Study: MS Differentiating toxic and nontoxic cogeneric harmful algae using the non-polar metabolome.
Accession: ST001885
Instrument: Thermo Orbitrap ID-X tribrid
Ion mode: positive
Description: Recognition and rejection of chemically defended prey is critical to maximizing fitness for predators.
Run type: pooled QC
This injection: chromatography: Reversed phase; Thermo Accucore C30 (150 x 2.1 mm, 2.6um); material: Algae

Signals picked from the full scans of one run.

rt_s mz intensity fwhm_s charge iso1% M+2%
204 954.615 9.7e5 5 1 53 14
204 441.453 2.6e6 5 1 24 -
204 880.928 2.6e6 2 1 53 15
204 470.504 2.3e6 4 1 31 -
204 843.755 1.9e6 6 1 69 17
204 1212.213 1.6e6 3 1 85 28
204 865.579 1.4e6 4 - - -
204 811.497 1.3e6 4 1 45 -
204 787.693 1.2e6 6 1 48 -
204 894.944 7.4e5 3 1 63 -
204 512.551 5.9e5 4 1 39 -
204 173.449 5.4e5 3 - - -
205 815.805 4.0e6 3 1 50 17
205 442.473 2.1e6 4 1 37 -
205 859.539 1.3e6 4 1 54 24
205 865.737 6.9e5 5 1 51 -
205 629.475 5.7e5 6 - - -
205 455.468 5.7e5 4 1 35 -
206 749.576 7.6e5 6 1 32 -
206 770.614 1.8e6 3 1 50 -
206 616.461 1.1e6 4 1 32 -
206 576.483 6.3e5 3 1 38 -
207 1256.736 6.8e5 6 1 55 24
207 650.535 6.1e5 3 1 45 -
208 760.201 1.8e6 3 1 43 30
208 748.572 1.5e6 5 - - -
208 780.620 1.4e6 4 1 48 -
208 871.533 9.0e5 3 1 53 -
208 603.460 8.4e5 3 1 29 -
208 547.472 5.9e5 4 - - -
208 631.433 2.1e6 3 1 41 -
208 853.579 1.2e6 4 - - -
208 642.473 8.7e5 3 1 29 -
208 832.557 6.9e5 6 1 61 -
208 1005.859 6.5e5 3 1 71 -
209 866.578 4.0e6 4 1 57 19
209 760.573 2.0e6 3 1 45 13
209 654.509 1.9e6 4 1 46 -
209 780.599 1.5e6 3 1 49 16
209 655.433 1.3e6 5 1 44 -
209 609.451 1.2e6 4 1 52 12
209 814.619 6.9e5 4 - - -
209 638.478 2.6e6 4 1 51 -
209 922.677 2.2e6 5 1 74 17
209 581.478 1.5e6 4 1 27 -
209 724.572 1.4e6 4 1 37 -
209 605.477 1.1e6 7 1 45 14
209 744.520 1.1e6 4 1 62 -
209 899.672 9.0e5 3 1 48 -
209 698.557 8.6e5 6 - - -
209 943.662 7.4e5 3 1 53 -
209 615.441 6.6e5 3 - - -
209 718.562 6.4e5 4 - - -
209 563.467 6.2e5 4 1 43 -
209 842.578 5.4e5 4 - - -
210 690.531 3.8e6 4 1 40 10
210 678.509 2.8e6 4 1 42 12
210 789.479 2.4e6 6 1 50 12
210 1551.015 2.3e6 4 1 78 51
210 598.504 2.0e6 4 1 33 10
210 837.584 1.8e6 5 1 45 16
210 633.451 1.3e6 4 1 41 -
210 1568.041 1.2e6 4 1 99 55
210 427.378 6.2e5 4 - - -
210 1416.969 5.5e5 4 1 89 52
210 1585.068 2.9e6 3 1 107 50
210 572.467 2.1e6 4 1 35 11
210 787.523 2.0e6 4 1 35 -
210 1585.569 1.3e6 4 2 246 -
210 646.504 8.3e5 5 1 32 -
211 835.568 1.4e6 6 1 42 -
211 812.556 7.9e5 5 1 43 -
211 778.229 7.6e5 3 1 52 29
211 766.547 3.6e6 3 1 43 9
212 792.562 2.3e6 3 1 46 -
212 812.604 1.3e6 10 - - -
212 716.546 1.2e6 4 1 47 -
212 674.536 1.2e6 7 1 47 -
213 622.504 2.4e6 4 1 43 -
213 811.462 5.3e5 6 1 45 -
213 930.615 1.2e6 4 1 67 -
214 736.594 1.1e6 4 - - -
214 920.661 1.1e6 6 - - -
214 1099.639 1.1e6 3 1 63 -
214 813.608 7.3e5 8 - - -
214 858.573 5.8e5 3 - - -
215 811.544 2.8e6 4 1 35 -
215 842.578 1.2e6 4 1 72 -
215 173.448 1.2e6 7 - - -
215 639.494 7.6e5 4 - - -
215 807.574 4.3e6 5 1 47 22
215 490.447 1.8e6 4 1 34 -
215 762.528 1.6e6 4 - - -
215 1674.237 1.0e6 2 - - -
215 614.478 1.0e6 3 - - -
215 808.049 9.4e5 5 - - -
215 793.557 8.6e5 3 - - -
215 821.270 8.4e5 5 - - -
215 822.286 5.4e5 5 - - -
216 750.528 9.3e5 4 1 42 -
216 956.630 7.7e5 5 - - -
216 921.664 8.3e5 6 - - -
216 770.593 6.8e5 4 - - -
216 672.520 6.4e5 4 - - -
217 173.449 1.5e6 5 - - -
217 609.451 9.3e5 3 - - -
217 953.302 9.2e5 4 1 60 -
217 883.533 8.6e5 3 - - -
217 905.515 8.0e5 3 - - -
217 631.433 2.4e6 4 1 40 -
217 952.301 8.7e5 5 - - -
217 604.461 8.5e5 5 1 57 -
217 716.546 7.9e5 6 - - -
217 700.551 6.8e5 4 - - -
217 591.441 6.7e5 6 - - -
217 655.513 6.0e5 3 - - -
218 747.502 3.2e6 4 1 59 -
218 632.528 3.0e6 4 1 38 -
218 748.549 1.5e6 3 1 42 -
219 576.466 3.7e6 4 1 39 -
219 553.390 3.4e6 3 1 33 -
219 1495.084 1.4e6 3 1 105 58
219 654.509 8.2e5 5 - - -
219 575.445 8.0e5 2 - - -
219 756.599 4.6e6 4 1 43 -
219 618.513 3.9e6 4 1 43 6
219 889.576 9.4e5 4 1 64 -
219 423.431 5.8e5 8 - - -
220 698.499 1.6e6 4 1 40 -
220 680.525 3.0e6 4 1 40 10
220 966.682 2.4e6 4 1 72 33
220 1203.844 1.6e6 3 1 70 33
220 1291.908 6.2e5 3 1 113 48
221 569.385 4.5e6 4 1 34 8
221 634.508 3.5e6 3 1 42 4
221 786.624 1.7e6 3 1 59 15
221 648.523 1.5e6 3 1 34 -
221 635.467 1.4e6 4 1 41 -
221 768.578 1.2e6 4 1 45 -
221 547.403 1.0e6 3 1 27 -
221 940.687 8.1e5 7 1 65 27
221 669.449 8.1e5 4 1 59 -
221 849.583 7.3e5 10 - - -
221 625.444 5.9e5 9 - - -
221 692.567 1.4e6 4 1 42 -
221 956.630 9.2e5 4 1 66 14
221 1227.844 9.2e5 4 1 103 37
221 740.604 6.1e5 5 1 54 -
221 914.620 5.8e5 5 1 45 73
222 411.431 7.5e5 3 1 33 -
222 641.457 6.8e5 4 - - -
222 1315.909 8.4e5 4 1 87 50
222 764.195 7.0e5 5 1 39 -
222 640.588 6.1e5 4 1 64 -
223 1339.909 2.1e6 4 1 88 50
223 659.467 1.9e6 4 1 41 10
223 703.505 1.7e6 4 1 49 -
223 924.692 1.6e6 7 1 70 23
223 697.423 1.3e6 4 1 54 -
223 478.389 8.9e5 8 - - -
223 865.638 6.5e5 4 1 45 -
223 405.213 5.8e5 8 1 36 -
224 798.588 3.6e6 7 1 57 11
224 858.645 2.3e6 8 1 51 19
224 788.233 1.2e6 6 1 51 35
224 812.544 9.6e5 5 1 68 -
224 766.547 1.3e6 5 1 49 14
224 821.589 1.3e6 4 - - -
224 771.502 7.4e5 4 1 46 -
225 1149.654 1.2e6 4 1 69 28
225 717.526 1.5e6 4 1 37 8
226 1044.668 1.5e6 4 1 54 19
226 436.342 6.4e5 6 - - -
226 792.563 2.4e6 5 1 38 11
226 670.537 1.3e6 4 1 39 -
226 797.518 1.1e6 4 1 48 -
226 838.619 1.0e6 4 1 72 -
227 656.525 2.0e6 3 1 50 10
227 937.586 1.6e6 3 1 64 -
227 1244.912 1.1e6 2 - - -
227 700.234 1.0e6 3 - - -
227 627.460 9.1e5 3 - - -
227 593.456 6.4e5 3 - - -
227 636.520 6.3e5 4 1 49 -
227 611.467 2.0e6 3 1 42 -
227 653.510 1.6e6 5 1 51 -
228 881.610 2.9e6 3 1 58 19
228 1434.048 1.4e6 2 - - -
228 842.650 8.3e5 2 - - -
228 834.564 6.1e5 3 - - -
228 640.494 5.4e5 3 - - -
229 576.462 3.6e6 4 1 29 -
229 687.534 9.6e5 4 - - -
230 200.276 6.2e5 6 - - -
230 1851.533 6.2e5 3 - - -
230 807.084 1.7e6 5 - - -
231 738.528 2.4e6 5 1 45 -
231 173.449 2.0e6 8 - - -
231 794.202 1.7e6 6 - - -
231 808.099 9.9e5 5 - - -
